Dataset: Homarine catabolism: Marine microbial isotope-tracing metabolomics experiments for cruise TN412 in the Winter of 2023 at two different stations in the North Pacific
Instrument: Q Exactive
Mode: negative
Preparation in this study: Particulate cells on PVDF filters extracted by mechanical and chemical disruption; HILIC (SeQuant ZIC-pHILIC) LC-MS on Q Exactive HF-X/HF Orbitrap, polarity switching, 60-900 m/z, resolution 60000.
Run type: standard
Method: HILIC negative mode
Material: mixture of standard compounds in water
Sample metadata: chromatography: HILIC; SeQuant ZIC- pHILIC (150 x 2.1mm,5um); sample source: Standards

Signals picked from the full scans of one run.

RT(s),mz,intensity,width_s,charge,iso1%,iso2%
795,61.987,1.5e6,12,-,-,-
797,61.996,4.6e5,7,-,-,-
799,96.968,5.2e5,12,-,-,-
799,168.990,4.1e5,11,-,-,-
799,78.958,3.0e5,14,-,-,-
799,106.040,2.8e5,6,-,-,-
799,91.021,2.3e5,98,-,-,-
803,167.996,5.8e6,10,1,3,5
803,61.017,2.3e5,5,-,-,-
804,61.987,1.5e6,4,-,-,-
804,189.979,4.3e5,12,-,-,-
805,61.002,2.8e5,4,-,-,-
806,426.023,5.5e5,18,1,9,-
814,61.987,1.6e6,5,-,-,-
814,237.055,2.9e5,11,-,-,-
819,61.987,1.5e6,5,-,-,-
823,229.012,9.4e5,12,1,6,-
823,221.060,9.3e5,12,1,6,5
825,106.040,4.2e5,4,-,-,-
827,61.987,1.8e6,11,-,-,-
827,259.023,1.5e6,10,1,8,2
829,106.040,5.5e5,4,-,-,-
834,243.018,2.6e6,31,1,7,5
837,61.987,1.8e6,7,-,-,-
841,122.975,3.0e5,17,-,-,-
842,61.017,2.3e5,6,-,-,-
843,61.987,1.6e6,6,-,-,-
843,80.964,6.6e5,29,-,-,-
843,214.080,2.5e5,97,-,-,-
845,61.002,2.7e5,7,-,-,-
852,61.996,4.9e5,23,-,-,-
853,80.964,6.9e5,52,-,-,-
853,282.021,2.7e5,12,2,22,-
854,565.048,2.3e6,10,1,17,4
854,106.040,1.1e6,4,-,-,-
854,587.031,4.8e5,10,1,18,-
854,83.024,2.5e5,8,-,-,-
861,61.987,1.6e6,15,-,-,-
864,362.051,9.3e5,13,1,12,-
870,61.017,2.3e5,4,-,-,-
871,106.040,3.6e5,6,-,-,-
873,505.989,2.3e5,11,-,-,-
874,259.023,1.2e6,11,1,8,3
874,742.069,5.3e5,16,1,31,7
877,309.507,2.4e5,14,-,-,-
880,61.115,2.1e5,32,-,-,-
882,186.947,1.0e7,14,1,3,34
882,150.970,2.9e6,14,1,3,6
882,106.040,5.7e5,4,-,-,-
889,214.081,2.3e5,14,-,-,-
890,94.992,5.6e5,61,-,-,-
893,61.017,2.2e5,3,-,-,-
895,184.985,2.2e5,19,-,-,-
898,96.959,2.1e5,12,-,-,-
903,61.987,1.4e6,26,-,-,-
906,611.145,6.6e5,12,1,26,-
906,305.069,2.3e5,10,-,-,-
909,689.088,5.3e5,14,1,24,-
910,344.040,2.5e5,17,-,-,-
912,94.980,7.8e6,14,1,1,1
912,61.001,5.2e5,129,-,-,-
912,214.080,2.4e5,20,-,-,-
912,61.017,2.3e5,8,-,-,-
913,138.970,1.1e7,12,1,2,4
913,79.956,7.2e5,14,-,-,-
914,236.938,4.3e5,8,-,-,-
914,106.040,3.8e5,11,-,-,-
914,258.920,2.6e5,11,-,-,-
915,98.955,4.1e5,17,-,-,-
915,96.975,2.9e5,12,-,-,-
916,96.959,9.6e6,18,-,-,-
916,194.927,1.3e6,13,-,-,-
917,216.909,5.5e5,18,-,-,-
921,61.996,5.5e5,14,-,-,-
924,118.941,5.4e5,26,-,-,-
926,61.987,1.5e6,20,-,-,-
927,106.040,5.7e5,5,-,-,-
927,83.024,2.8e5,4,-,-,-
931,61.987,1.3e6,7,-,-,-
935,135.944,4.8e5,151,-,-,-
935,90.970,4.5e5,88,-,-,-
937,191.019,9.0e5,16,-,-,-
937,91.021,2.1e5,59,-,-,-
943,61.001,2.2e5,8,-,-,-
950,61.987,1.3e6,4,-,-,-
950,106.040,4.0e5,6,-,-,-
954,61.987,1.2e6,7,-,-,-
956,166.965,4.9e5,13,-,-,-
956,106.040,2.8e5,5,-,-,-
969,106.040,1.7e6,7,-,-,-
969,83.024,6.1e5,7,-,-,-
969,109.040,5.7e5,7,-,-,-
969,107.035,4.9e5,7,-,-,-
969,91.029,3.5e5,7,-,-,-
969,145.051,2.4e5,8,-,-,-
969,68.013,2.3e5,8,-,-,-
969,136.051,2.1e5,7,-,-,-
969,92.024,2.1e5,7,-,-,-
970,214.081,2.4e5,15,-,-,-
971,137.940,2.3e5,118,-,-,-
975,61.987,1.8e6,23,-,-,-
975,61.996,4.8e5,7,-,-,-
976,94.979,7.2e5,5,-,-,-
979,106.040,7.8e5,4,-,-,-
980,116.927,4.4e5,35,-,-,-
981,214.079,2.2e5,65,1,15,-
986,116.927,5.8e5,7,-,-,-
987,61.001,3.1e5,7,-,-,-
1003,61.001,3.3e5,13,-,-,-
1006,61.987,1.3e6,20,-,-,-
1013,116.927,6.6e5,110,-,-,-
1017,61.001,4.1e5,7,-,-,-
1017,115.075,2.8e5,209,-,-,-
1019,61.997,3.7e5,4,-,-,-
1023,94.979,7.0e5,26,-,-,-
1025,106.040,1.1e6,24,-,-,-
1025,83.024,4.0e5,19,-,-,-
1025,107.035,2.9e5,19,-,-,-
1029,61.987,1.1e6,27,-,-,-
1029,109.040,3.7e5,27,-,-,-
1030,61.001,3.5e5,7,-,-,-
1033,120.971,3.9e5,77,-,-,-
1034,61.017,2.1e5,10,-,-,-
1045,91.021,2.6e5,105,-,-,-
1047,94.979,6.4e5,14,-,-,-
1057,61.987,1.8e6,37,-,-,-
1063,94.979,6.1e5,13,-,-,-
1069,109.040,2.9e5,5,-,-,-
1069,107.035,2.2e5,6,-,-,-
1071,250.948,2.8e5,201,-,-,-
1072,214.081,2.2e5,21,-,-,-
1076,61.001,2.6e5,7,-,-,-
1077,106.040,1.5e6,6,1,6,-
1077,107.035,4.1e5,6,-,-,-
1077,91.029,2.7e5,10,-,-,-
1077,132.056,2.3e5,6,-,-,-
1078,83.024,5.8e5,6,-,-,-
1078,109.040,5.2e5,6,-,-,-
1078,68.013,2.7e5,6,-,-,-
1079,94.979,6.2e5,46,-,-,-
1082,112.936,5.6e5,14,-,-,-
1083,68.013,2.8e5,4,-,-,-
1083,65.013,2.6e5,6,-,-,-
1083,145.051,2.3e5,5,-,-,-
1085,214.080,2.3e5,97,-,-,-
1088,80.964,6.7e5,365,-,-,-
1089,61.987,1.2e6,24,-,-,-
1097,106.040,1.6e6,16,1,4,-
1097,83.024,6.2e5,10,-,-,-
1097,61.996,5.3e5,3,-,-,-
1097,109.040,4.8e5,17,-,-,-
1097,91.029,2.9e5,17,-,-,-
1097,132.056,2.5e5,7,-,-,-
1097,61.002,2.5e5,12,-,-,-
1097,68.013,2.4e5,4,-,-,-
1097,92.024,2.1e5,4,-,-,-
1109,107.035,4.0e5,4,-,-,-
1109,132.056,2.6e5,8,-,-,-
1109,91.021,2.5e5,64,-,-,-
1111,61.987,1.0e6,8,-,-,-
1120,61.987,1.1e6,36,-,-,-
1121,135.944,1.2e6,69,-,-,-
1121,184.937,2.3e5,50,-,-,-
1124,94.979,5.9e5,22,-,-,-
1131,106.040,1.6e6,5,1,4,-
1131,83.024,5.4e5,9,-,-,-
1131,109.040,4.3e5,6,-,-,-
1131,107.035,3.3e5,11,-,-,-
1131,91.029,2.6e5,6,-,-,-
1131,132.056,2.4e5,4,-,-,-
1131,68.013,2.2e5,6,-,-,-
1135,61.017,2.2e5,6,-,-,-
1144,280.861,1.4e6,13,-,-,-
1144,78.958,2.6e5,12,-,-,-
1144,320.853,2.3e5,15,-,-,-
1145,238.892,3.2e6,11,-,-,-
1145,118.941,7.8e5,12,-,-,-
1145,158.925,6.2e5,11,-,-,-
1145,358.838,4.1e5,11,-,-,-
1145,214.081,2.2e5,37,-,-,-
1146,260.874,3.7e5,14,-,-,-
1152,61.987,1.0e6,6,-,-,-
1152,61.001,3.5e5,21,-,-,-
1156,106.040,6.4e5,7,-,-,-
1156,61.997,4.3e5,4,-,-,-
1157,94.979,5.6e5,44,-,-,-
1162,61.987,1.1e6,38,-,-,-
1167,91.021,2.2e5,49,-,-,-
1173,61.017,2.5e5,7,-,-,-
1192,61.997,5.0e5,4,-,-,-
1195,91.021,2.2e5,109,-,-,-
1196,61.997,4.9e5,4,-,-,-
1197,106.040,8.3e5,10,-,-,-
1201,83.024,3.6e5,10,-,-,-
1201,109.040,3.0e5,12,-,-,-
1228,61.996,5.9e5,25,-,-,-
1228,61.001,2.8e5,10,-,-,-
1229,106.040,1.3e6,4,1,5,-
1229,109.040,4.5e5,4,-,-,-
1229,107.035,3.4e5,4,-,-,-
